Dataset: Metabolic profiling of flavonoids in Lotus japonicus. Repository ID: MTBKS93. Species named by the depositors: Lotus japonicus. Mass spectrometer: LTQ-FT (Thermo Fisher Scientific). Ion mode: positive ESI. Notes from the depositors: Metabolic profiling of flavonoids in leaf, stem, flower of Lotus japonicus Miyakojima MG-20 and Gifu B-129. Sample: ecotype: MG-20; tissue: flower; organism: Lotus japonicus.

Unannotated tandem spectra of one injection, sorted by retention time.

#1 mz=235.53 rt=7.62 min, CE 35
m_z: [86.01, 87.11]
relInt: [100, 6]

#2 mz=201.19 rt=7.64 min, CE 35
m_z: [157.12, 183.06, 155.03, 129.07, 111.13, 158.22, 116.19, 182.09, 156.38, 184.13]
relInt: [100, 27, 21, 18, 14, 8, 8, 8, 5, 5]

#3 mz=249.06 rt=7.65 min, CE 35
m_z: [173.00, 114.98, 117.02, 231.13, 100.98, 175.00, 174.07]
relInt: [100, 32, 11, 7, 7, 7, 6]

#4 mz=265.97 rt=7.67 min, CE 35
m_z: [249.05]
relInt: [100]

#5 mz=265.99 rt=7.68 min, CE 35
m_z: [249.08]
relInt: [100]

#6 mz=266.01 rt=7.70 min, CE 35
m_z: [249.20, 248.59]
relInt: [100, 12]

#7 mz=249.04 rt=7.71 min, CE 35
m_z: [173.00, 115.01, 117.03, 175.06, 100.99, 231.17]
relInt: [100, 31, 10, 5, 5, 5]

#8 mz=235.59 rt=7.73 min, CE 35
m_z: [86.01, 87.07]
relInt: [100, 5]

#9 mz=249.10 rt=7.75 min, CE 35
m_z: [172.98, 114.98, 117.06, 231.08, 175.01, 101.06, 174.03]
relInt: [100, 32, 12, 8, 8, 6, 5]

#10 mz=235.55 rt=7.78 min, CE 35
m_z: [85.99, 87.02, 214.12]
relInt: [100, 7, 4]

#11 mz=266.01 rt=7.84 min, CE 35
m_z: [249.06]
relInt: [100]

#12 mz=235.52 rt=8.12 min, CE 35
m_z: [86.04, 87.07]
relInt: [100, 4]

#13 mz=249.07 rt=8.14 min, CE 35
m_z: [172.97, 114.97, 117.03, 101.02, 175.04, 231.17]
relInt: [100, 32, 12, 7, 6, 6]

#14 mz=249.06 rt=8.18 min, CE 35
m_z: [173.01, 114.96, 117.01, 175.09, 230.71, 100.98]
relInt: [100, 29, 12, 7, 7, 6]

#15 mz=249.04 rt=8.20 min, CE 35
m_z: [172.98, 115.03, 117.10, 100.96, 174.99, 231.09]
relInt: [100, 32, 12, 6, 6, 6]

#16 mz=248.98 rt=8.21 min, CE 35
m_z: [172.99, 115.06, 117.07, 175.05, 101.05, 231.03]
relInt: [100, 29, 11, 7, 6, 5]

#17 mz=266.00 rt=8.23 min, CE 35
m_z: [249.08]
relInt: [100]

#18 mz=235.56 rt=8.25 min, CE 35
m_z: [86.06, 87.13]
relInt: [100, 5]

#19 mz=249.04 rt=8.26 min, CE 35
m_z: [173.06, 114.97, 117.03, 174.95, 174.21, 231.12, 101.03]
relInt: [100, 35, 11, 8, 6, 6, 5]

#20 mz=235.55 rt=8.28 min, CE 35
m_z: [86.02, 87.06]
relInt: [100, 5]

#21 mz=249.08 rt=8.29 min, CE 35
m_z: [173.02, 115.02, 117.06, 230.89, 175.14, 101.07, 174.08]
relInt: [100, 33, 12, 8, 7, 6, 4]

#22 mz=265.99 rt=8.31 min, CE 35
m_z: [249.06]
relInt: [100]

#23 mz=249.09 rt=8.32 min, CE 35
m_z: [172.99, 115.02, 117.08, 175.13, 101.03, 174.10, 230.99]
relInt: [100, 32, 12, 7, 6, 5, 5]

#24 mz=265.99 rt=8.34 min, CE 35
m_z: [249.05]
relInt: [100]

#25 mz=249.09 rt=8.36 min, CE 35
m_z: [173.03, 115.03, 117.12, 231.06, 175.19, 101.03, 174.12]
relInt: [100, 34, 14, 6, 6, 5, 5]

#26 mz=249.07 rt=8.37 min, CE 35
m_z: [173.01, 115.06, 117.14, 174.96, 101.04, 231.15]
relInt: [100, 35, 13, 7, 6, 5]

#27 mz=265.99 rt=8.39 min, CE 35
m_z: [248.99]
relInt: [100]

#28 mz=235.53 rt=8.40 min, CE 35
m_z: [86.04, 87.01]
relInt: [100, 6]

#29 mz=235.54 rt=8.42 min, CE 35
m_z: [86.03, 87.16]
relInt: [100, 4]

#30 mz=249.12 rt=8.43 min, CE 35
m_z: [173.01, 114.95, 117.09, 174.98, 101.02, 174.03, 231.06]
relInt: [100, 30, 13, 7, 7, 5, 4]
